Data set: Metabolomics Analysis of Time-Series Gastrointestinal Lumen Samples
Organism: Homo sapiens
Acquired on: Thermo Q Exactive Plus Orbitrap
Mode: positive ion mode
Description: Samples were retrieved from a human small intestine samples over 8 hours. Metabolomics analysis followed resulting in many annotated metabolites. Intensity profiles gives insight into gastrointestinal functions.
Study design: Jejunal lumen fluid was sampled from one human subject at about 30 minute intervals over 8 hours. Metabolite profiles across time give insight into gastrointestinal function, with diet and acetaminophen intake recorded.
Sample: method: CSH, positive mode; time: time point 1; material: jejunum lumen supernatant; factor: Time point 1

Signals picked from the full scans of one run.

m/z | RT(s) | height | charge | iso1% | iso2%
633.5086 | 433 | 9.8e4 | - | - | -
230.1414 | 433 | 9.5e4 | - | - | -
157.0841 | 433 | 1.0e5 | - | - | -
217.0986 | 433 | 8.2e4 | - | - | -
214.0367 | 434 | 4.2e5 | - | - | -
397.3803 | 434 | 1.1e5 | - | - | -
234.1160 | 434 | 9.6e4 | - | - | -
199.1813 | 434 | 8.7e4 | - | - | -
352.2471 | 434 | 1.1e5 | - | - | -
239.1495 | 434 | 9.5e4 | - | - | -
214.1195 | 435 | 1.5e5 | - | - | -
196.1799 | 435 | 1.5e5 | - | - | -
180.1602 | 435 | 1.3e5 | - | - | -
196.2195 | 435 | 1.1e5 | - | - | -
268.2279 | 435 | 8.4e4 | - | - | -
196.1619 | 436 | 1.5e5 | - | - | -
699.2575 | 436 | 1.1e5 | 1 | 45 | -
142.1596 | 436 | 1.1e5 | - | - | -
215.1058 | 437 | 1.1e5 | - | - | -
241.2229 | 437 | 7.9e4 | - | - | -
186.0550 | 437 | 7.9e4 | - | - | -
213.2284 | 437 | 1.8e5 | - | - | -
160.0318 | 437 | 1.1e5 | - | - | -
698.2572 | 438 | 1.6e5 | - | - | -
237.0769 | 438 | 1.3e5 | - | - | -
214.9572 | 438 | 1.8e5 | - | - | -
196.2227 | 438 | 8.8e4 | - | - | -
480.8428 | 438 | 8.8e4 | - | - | -
256.0473 | 438 | 7.5e4 | - | - | -
196.1809 | 438 | 1.6e5 | - | - | -
414.8698 | 439 | 1.2e5 | - | - | -
187.1269 | 439 | 8.8e4 | - | - | -
381.2995 | 439 | 7.6e4 | - | - | -
615.5821 | 439 | 3.0e5 | 1 | 41 | -
310.2388 | 439 | 9.1e4 | - | - | -
228.1971 | 439 | 7.9e4 | - | - | -
672.5281 | 440 | 1.7e5 | - | - | -
666.5693 | 440 | 1.8e5 | 1 | 63 | -
638.6580 | 440 | 1.5e5 | - | - | -
198.1970 | 440 | 1.3e5 | - | - | -
546.8331 | 441 | 1.0e5 | - | - | -
301.1490 | 441 | 9.8e4 | - | - | -
671.5248 | 441 | 3.2e5 | - | - | -
529.4635 | 441 | 2.3e5 | - | - | -
694.6002 | 441 | 1.8e5 | 1 | 54 | -
142.0043 | 442 | 3.4e5 | - | - | -
214.0575 | 442 | 8.5e4 | - | - | -
694.7208 | 442 | 1.9e5 | - | - | -
294.2439 | 442 | 1.7e5 | - | - | -
680.7052 | 442 | 1.6e5 | - | - | -
213.2283 | 443 | 1.7e5 | - | - | -
140.9979 | 443 | 1.2e5 | - | - | -
160.0150 | 443 | 1.1e5 | - | - | -
312.2546 | 443 | 9.5e4 | - | - | -
416.3744 | 443 | 8.9e4 | - | - | -
264.9297 | 443 | 7.7e4 | - | - | -
469.3307 | 443 | 1.7e5 | - | - | -
158.0199 | 443 | 1.3e5 | - | - | -
278.2491 | 443 | 8.6e4 | - | - | -
334.2365 | 443 | 1.8e5 | - | - | -
346.8822 | 443 | 1.2e5 | - | - | -
321.2605 | 443 | 1.1e5 | - | - | -
230.1412 | 443 | 9.1e4 | - | - | -
482.8582 | 443 | 8.9e4 | - | - | -
198.9574 | 444 | 9.1e4 | - | - | -
186.0543 | 444 | 7.2e4 | - | - | -
142.9967 | 444 | 2.9e5 | - | - | -
556.8624 | 444 | 1.4e5 | - | - | -
217.0988 | 444 | 8.2e4 | - | - | -
198.1775 | 445 | 3.0e5 | - | - | -
691.6097 | 445 | 1.0e5 | - | - | -
369.3527 | 445 | 2.2e5 | 1 | 22 | -
302.1418 | 445 | 1.2e5 | - | - | -
667.5299 | 446 | 4.1e5 | 1 | 47 | 13
690.6055 | 446 | 1.1e5 | - | - | -
662.5744 | 447 | 1.8e5 | 1 | 29 | -
196.1619 | 447 | 1.5e5 | - | - | -
122.0969 | 448 | 1.1e5 | - | - | -
210.0591 | 448 | 1.3e5 | - | - | -
257.1691 | 448 | 9.2e4 | - | - | -
158.0972 | 449 | 7.8e4 | - | - | -
214.0544 | 449 | 1.2e5 | - | - | -
142.0043 | 450 | 3.9e5 | - | - | -
431.2395 | 450 | 7.7e4 | - | - | -
214.1164 | 451 | 1.2e5 | - | - | -
196.1800 | 451 | 1.5e5 | - | - | -
186.0547 | 451 | 7.8e4 | - | - | -
350.2318 | 452 | 8.3e4 | - | - | -
336.2312 | 452 | 8.0e4 | - | - | -
534.5265 | 452 | 1.5e5 | - | - | -
626.3507 | 452 | 1.4e5 | - | - | -
449.1553 | 452 | 9.4e4 | - | - | -
462.8748 | 452 | 9.3e4 | - | - | -
239.1496 | 453 | 9.0e4 | - | - | -
214.1061 | 453 | 4.7e5 | - | - | -
214.1444 | 453 | 4.6e5 | - | - | -
128.9539 | 453 | 1.0e5 | - | - | -
447.9059 | 453 | 9.6e4 | - | - | -
850.6773 | 454 | 1.3e5 | - | - | -
178.1345 | 454 | 1.1e5 | - | - | -
196.1598 | 454 | 1.6e5 | - | - | -
241.2230 | 454 | 7.7e4 | - | - | -
350.2314 | 454 | 9.8e4 | - | - | -
450.3593 | 455 | 1.4e5 | - | - | -
278.2489 | 455 | 8.6e4 | - | - | -
220.1683 | 455 | 8.4e4 | - | - | -
832.2439 | 455 | 4.6e5 | - | - | -
859.2545 | 455 | 1.4e5 | - | - | -
197.1683 | 455 | 1.1e5 | - | - | -
213.1919 | 455 | 8.7e4 | - | - | -
220.0518 | 456 | 1.4e5 | - | - | -
692.8366 | 456 | 1.3e5 | - | - | -
142.1595 | 456 | 1.2e5 | - | - | -
602.8621 | 456 | 1.2e5 | - | - | -
378.2991 | 456 | 1.1e5 | - | - | -
200.9529 | 456 | 9.9e4 | - | - | -
576.5370 | 457 | 1.3e5 | - | - | -
342.8698 | 457 | 9.3e4 | - | - | -
833.2446 | 457 | 4.0e5 | - | - | -
834.2429 | 457 | 3.5e5 | 1 | 50 | -
597.4665 | 457 | 9.4e4 | - | - | -
167.0346 | 457 | 7.7e4 | - | - | -
480.8422 | 457 | 7.7e4 | - | - | -
150.0272 | 458 | 1.8e5 | - | - | -
294.2439 | 458 | 1.3e5 | - | - | -
198.1962 | 458 | 1.3e5 | - | - | -
412.8546 | 458 | 1.1e5 | - | - | -
600.8472 | 458 | 8.8e4 | - | - | -
196.1807 | 458 | 1.6e5 | - | - | -
140.9975 | 458 | 9.2e4 | - | - | -
214.1096 | 459 | 3.8e5 | - | - | -
214.0612 | 459 | 1.0e5 | - | - | -
534.4532 | 459 | 8.6e4 | - | - | -
214.0679 | 459 | 2.2e5 | - | - | -
635.5035 | 459 | 2.1e5 | 1 | 20 | -
1009.8072 | 459 | 1.6e5 | 1 | 62 | -
614.5741 | 459 | 1.5e5 | - | - | -
158.0632 | 460 | 8.8e4 | - | - | -
449.1554 | 460 | 1.1e5 | - | - | -
198.2363 | 460 | 8.7e4 | - | - | -
215.1058 | 460 | 1.3e5 | - | - | -
196.2197 | 460 | 1.1e5 | - | - | -
534.8742 | 461 | 1.8e5 | - | - | -
319.2450 | 461 | 9.9e4 | - | - | -
268.2280 | 461 | 8.3e4 | - | - | -
750.5620 | 461 | 8.3e4 | - | - | -
291.2440 | 461 | 1.2e5 | - | - | -
264.9295 | 462 | 8.4e4 | - | - | -
448.3520 | 462 | 9.8e4 | - | - | -
257.1691 | 462 | 9.3e4 | - | - | -
360.3248 | 462 | 8.8e4 | - | - | -
233.1229 | 462 | 8.7e4 | - | - | -
159.0271 | 463 | 1.5e5 | - | - | -
227.9561 | 463 | 9.1e4 | - | - | -
198.1345 | 463 | 9.1e4 | - | - | -
195.1113 | 463 | 8.7e4 | - | - | -
140.9976 | 463 | 1.1e5 | - | - | -
166.0980 | 463 | 9.0e4 | - | - | -
214.1129 | 464 | 1.5e5 | - | - | -
195.1865 | 464 | 1.4e5 | - | - | -
666.8378 | 464 | 1.3e5 | - | - | -
302.1416 | 464 | 1.3e5 | - | - | -
140.0687 | 464 | 9.4e4 | - | - | -
718.8538 | 464 | 8.9e4 | - | - | -
478.8455 | 464 | 1.2e5 | - | - | -
276.1999 | 464 | 9.0e4 | - | - | -
548.8298 | 464 | 8.8e4 | - | - | -
167.0346 | 464 | 8.7e4 | - | - | -
217.0987 | 464 | 8.1e4 | - | - | -
130.1618 | 465 | 1.4e5 | - | - | -
566.8905 | 465 | 1.1e5 | - | - | -
589.5188 | 465 | 1.0e5 | - | - | -
214.9575 | 465 | 1.8e5 | - | - | -
228.2336 | 465 | 7.8e4 | - | - | -
196.1803 | 465 | 1.6e5 | - | - | -
215.1058 | 465 | 1.1e5 | - | - | -
281.2681 | 465 | 1.1e5 | - | - | -
164.9307 | 466 | 8.8e4 | - | - | -
805.5525 | 466 | 1.1e5 | - | - | -
186.0545 | 466 | 7.4e4 | - | - | -
214.0713 | 467 | 3.0e5 | - | - | -
158.0193 | 467 | 1.0e5 | - | - | -
237.0769 | 467 | 1.5e5 | - | - | -
141.9591 | 467 | 8.4e4 | - | - | -
177.0220 | 467 | 7.5e4 | - | - | -
192.1391 | 468 | 2.0e5 | - | - | -
170.1181 | 468 | 1.1e5 | - | - | -
199.1834 | 468 | 9.0e4 | - | - | -
196.1619 | 469 | 1.6e5 | - | - | -
422.3279 | 469 | 1.3e5 | - | - | -
624.8495 | 469 | 1.0e5 | - | - | -
142.0043 | 469 | 4.3e5 | - | - | -
161.0075 | 469 | 9.5e4 | - | - | -
670.6158 | 469 | 9.2e4 | - | - | -
661.5401 | 469 | 8.2e4 | - | - | -
597.5260 | 470 | 1.1e5 | - | - | -
698.6469 | 470 | 3.3e5 | 1 | 47 | -
304.8956 | 470 | 7.8e4 | - | - | -
684.6318 | 471 | 4.3e5 | 1 | 54 | 9
636.4857 | 471 | 2.2e5 | 1 | 41 | -
1216.0271 | 471 | 9.9e4 | - | - | -
158.0632 | 471 | 8.5e4 | - | - | -
399.3957 | 471 | 8.4e4 | - | - | -
196.1599 | 471 | 1.7e5 | - | - | -
641.5639 | 471 | 1.5e5 | - | - | -
656.5841 | 471 | 1.4e5 | - | - | -
227.2073 | 471 | 1.2e5 | - | - | -
1009.7867 | 472 | 2.9e5 | 1 | 72 | 16
679.5661 | 472 | 2.3e5 | 1 | 62 | -
546.8328 | 472 | 1.1e5 | - | - | -
381.2993 | 472 | 8.8e4 | - | - | -
186.0541 | 472 | 8.4e4 | - | - | -
158.0354 | 472 | 1.3e5 | - | - | -
215.1058 | 472 | 1.2e5 | - | - | -
450.3428 | 472 | 8.4e4 | - | - | -
772.2758 | 473 | 1.9e5 | 1 | 76 | 60
196.1808 | 473 | 1.8e5 | - | - | -
702.8656 | 473 | 8.0e4 | - | - | -
213.2290 | 474 | 1.9e5 | - | - | -
214.9571 | 474 | 1.7e5 | - | - | -
383.3645 | 474 | 1.3e5 | - | - | -
152.9476 | 475 | 8.2e4 | - | - | -
243.9425 | 475 | 1.0e5 | - | - | -
241.2230 | 475 | 8.4e4 | - | - | -
197.1683 | 476 | 1.0e5 | - | - | -
228.1970 | 476 | 9.5e4 | - | - | -
223.2174 | 476 | 8.7e4 | - | - | -
196.1599 | 476 | 1.7e5 | - | - | -
180.1602 | 476 | 1.3e5 | - | - | -
401.3752 | 476 | 8.3e4 | - | - | -
130.1539 | 476 | 7.4e4 | - | - | -
769.4526 | 477 | 1.8e5 | 1 | 71 | -
256.0473 | 477 | 8.9e4 | - | - | -
482.8582 | 477 | 8.7e4 | - | - | -
228.2334 | 478 | 9.1e4 | - | - | -
268.2279 | 478 | 8.9e4 | - | - | -
227.9560 | 479 | 9.7e4 | - | - | -
140.1269 | 479 | 7.8e4 | - | - | -
339.3462 | 479 | 9.2e4 | - | - | -
319.2451 | 479 | 9.0e4 | - | - | -
198.2356 | 479 | 8.6e4 | - | - | -
161.0075 | 479 | 8.2e4 | - | - | -
215.1499 | 479 | 8.0e4 | - | - | -
198.1961 | 480 | 1.2e5 | - | - | -
196.2191 | 480 | 9.2e4 | - | - | -
379.9177 | 480 | 7.3e4 | - | - | -
524.8453 | 480 | 1.3e5 | - | - | -
478.8452 | 481 | 1.3e5 | - | - | -
197.1682 | 481 | 1.0e5 | - | - | -
466.8867 | 481 | 1.9e5 | - | - | -
264.9296 | 481 | 1.0e5 | - | - | -
138.0919 | 481 | 9.2e4 | - | - | -
283.2834 | 481 | 7.4e4 | - | - | -
196.1809 | 482 | 1.7e5 | - | - | -
215.1058 | 482 | 1.1e5 | - | - | -
230.1414 | 482 | 9.3e4 | - | - | -
214.1060 | 483 | 4.3e5 | - | - | -
157.9912 | 484 | 8.6e4 | - | - | -
214.0529 | 484 | 7.4e4 | - | - | -
186.0540 | 484 | 7.6e4 | - | - | -
213.2337 | 485 | 1.1e5 | - | - | -
416.3748 | 485 | 7.7e4 | - | - | -
159.0270 | 485 | 1.3e5 | - | - | -
264.9296 | 485 | 7.8e4 | - | - | -
198.1965 | 486 | 1.3e5 | - | - | -
626.3507 | 486 | 1.3e5 | - | - | -
933.2733 | 486 | 9.2e4 | - | - | -
907.2632 | 487 | 2.8e5 | 1 | 86 | 58
906.2626 | 487 | 2.5e5 | - | - | -
158.1909 | 487 | 1.7e5 | - | - | -
178.1233 | 487 | 1.0e5 | - | - | -
199.1835 | 487 | 8.0e4 | - | - | -
676.8661 | 488 | 1.4e5 | - | - | -
232.1152 | 488 | 8.6e4 | - | - | -
196.1809 | 488 | 1.7e5 | - | - | -
346.8822 | 488 | 1.3e5 | - | - | -
692.8367 | 488 | 1.1e5 | - | - | -
588.8213 | 489 | 1.3e5 | - | - | -
213.1918 | 489 | 9.1e4 | - | - | -
196.2221 | 489 | 8.9e4 | - | - | -
125.1078 | 489 | 4.8e5 | - | - | -
214.0675 | 489 | 1.8e5 | - | - | -
649.5192 | 489 | 1.7e5 | 1 | 60 | -
469.3308 | 489 | 1.3e5 | - | - | -
140.0688 | 489 | 1.1e5 | - | - | -
128.9540 | 489 | 9.7e4 | - | - | -
158.0353 | 490 | 1.0e5 | - | - | -
241.2230 | 490 | 9.3e4 | - | - | -
198.9575 | 490 | 8.0e4 | - | - | -
160.0150 | 490 | 1.1e5 | - | - | -
213.2336 | 490 | 8.3e4 | - | - | -
878.7088 | 491 | 2.4e5 | 1 | 64 | -
602.8619 | 491 | 1.2e5 | - | - | -
644.5635 | 491 | 8.8e4 | - | - | -
214.0593 | 491 | 1.5e5 | - | - | -
412.8547 | 491 | 1.1e5 | - | - | -
159.0272 | 492 | 1.2e5 | - | - | -
198.1349 | 492 | 9.0e4 | - | - | -
369.3522 | 492 | 1.4e5 | - | - | -
239.1495 | 492 | 9.3e4 | - | - | -
142.1596 | 493 | 1.2e5 | - | - | -
786.8421 | 493 | 9.5e4 | - | - | -
256.0472 | 493 | 9.1e4 | - | - | -
196.2196 | 493 | 1.2e5 | - | - | -
197.1682 | 493 | 1.0e5 | - | - | -
215.1514 | 493 | 8.6e4 | - | - | -
268.2278 | 493 | 7.6e4 | - | - | -
215.1058 | 494 | 1.3e5 | - | - | -
196.1601 | 494 | 1.7e5 | - | - | -
284.9112 | 494 | 1.3e5 | - | - | -
186.0547 | 494 | 7.7e4 | - | - | -
663.5348 | 495 | 1.3e5 | - | - | -
456.8581 | 495 | 8.9e4 | - | - | -
332.2208 | 495 | 8.1e4 | - | - | -
626.3506 | 495 | 9.4e4 | - | - | -
214.1095 | 496 | 3.3e5 | - | - | -
214.1517 | 496 | 3.1e5 | - | - | -
252.2329 | 496 | 8.1e4 | - | - | -
792.6762 | 497 | 1.4e5 | 1 | 62 | -
647.5611 | 497 | 4.2e5 | 1 | 35 | -
360.3248 | 497 | 1.1e5 | - | - | -
702.8657 | 497 | 8.3e4 | - | - | -
167.0346 | 498 | 9.1e4 | - | - | -
760.8257 | 498 | 7.6e4 | - | - | -
125.9867 | 498 | 1.1e5 | - | - | -
492.8855 | 498 | 9.7e4 | - | - | -
642.6060 | 498 | 7.7e4 | - | - | -
734.8257 | 498 | 7.2e4 | - | - | -
196.2230 | 498 | 1.0e5 | - | - | -
141.9590 | 499 | 7.9e4 | - | - | -
228.2334 | 499 | 1.1e5 | - | - | -
489.8938 | 499 | 8.1e4 | - | - | -
227.2072 | 500 | 1.3e5 | - | - | -
278.2491 | 500 | 8.0e4 | - | - | -
422.3279 | 500 | 1.2e5 | - | - | -
215.1058 | 501 | 1.1e5 | - | - | -
198.9574 | 501 | 7.6e4 | - | - | -
256.0472 | 502 | 9.2e4 | - | - | -
196.1567 | 502 | 9.1e4 | - | - | -
186.0548 | 502 | 8.7e4 | - | - | -
805.5522 | 502 | 1.4e5 | - | - | -
352.2473 | 502 | 1.3e5 | - | - | -
158.0197 | 502 | 1.1e5 | - | - | -
750.5606 | 502 | 8.6e4 | - | - | -
617.5504 | 503 | 1.4e5 | - | - | -
230.1413 | 503 | 8.0e4 | - | - | -
196.1809 | 504 | 1.7e5 | - | - | -
214.0644 | 504 | 1.5e5 | - | - | -
227.9561 | 504 | 9.3e4 | - | - | -
152.1440 | 504 | 8.0e4 | - | - | -
213.2336 | 505 | 9.6e4 | - | - | -
276.1999 | 505 | 8.6e4 | - | - | -
416.3748 | 505 | 9.1e4 | - | - | -
214.0576 | 505 | 8.9e4 | - | - | -
142.0043 | 506 | 3.8e5 | - | - | -
846.2958 | 506 | 1.2e5 | 1 | 66 | 75
341.3176 | 508 | 1.4e5 | - | - | -
158.0352 | 508 | 1.3e5 | - | - | -
397.3804 | 508 | 1.2e5 | - | - | -
196.1809 | 508 | 1.8e5 | - | - | -
159.0271 | 508 | 1.5e5 | - | - | -
689.5716 | 508 | 9.3e4 | - | - | -
196.1565 | 508 | 8.4e4 | - | - | -
431.2401 | 508 | 1.0e5 | - | - | -
264.9297 | 509 | 9.1e4 | - | - | -
913.7495 | 509 | 1.1e5 | - | - | -
256.0472 | 509 | 9.6e4 | - | - | -
446.9044 | 509 | 9.5e4 | - | - | -
196.1619 | 510 | 1.5e5 | - | - | -
214.0679 | 511 | 1.8e5 | - | - | -
449.1554 | 511 | 9.8e4 | - | - | -
252.2329 | 511 | 9.2e4 | - | - | -
490.8713 | 512 | 1.5e5 | - | - | -
220.0518 | 512 | 1.4e5 | - | - | -
158.0354 | 512 | 1.4e5 | - | - | -
885.7180 | 512 | 1.1e5 | - | - | -
854.8311 | 512 | 1.0e5 | - | - | -
239.1495 | 512 | 9.9e4 | - | - | -
157.9908 | 512 | 9.2e4 | - | - | -
157.0841 | 513 | 1.2e5 | - | - | -
198.9574 | 513 | 9.9e4 | - | - | -
336.2311 | 513 | 9.7e4 | - | - | -
304.2622 | 513 | 1.6e5 | - | - | -
397.3802 | 513 | 1.4e5 | - | - | -
180.1602 | 513 | 1.3e5 | - | - | -
140.9979 | 513 | 1.1e5 | - | - | -
172.1339 | 513 | 8.9e4 | - | - | -
217.0988 | 513 | 7.9e4 | - | - | -
187.0623 | 514 | 3.9e5 | - | - | -
981.2817 | 514 | 1.4e5 | - | - | -
644.8501 | 514 | 9.2e4 | - | - | -
196.1619 | 515 | 1.1e5 | - | - | -
122.0969 | 515 | 9.1e4 | - | - | -
195.1865 | 515 | 1.6e5 | - | - | -
187.1269 | 515 | 9.6e4 | - | - | -
196.1808 | 516 | 1.9e5 | - | - | -
198.1960 | 516 | 1.4e5 | - | - | -
982.2798 | 516 | 1.4e5 | 1 | 36 | -
481.2549 | 516 | 8.4e4 | - | - | -
980.2817 | 516 | 1.3e5 | - | - | -
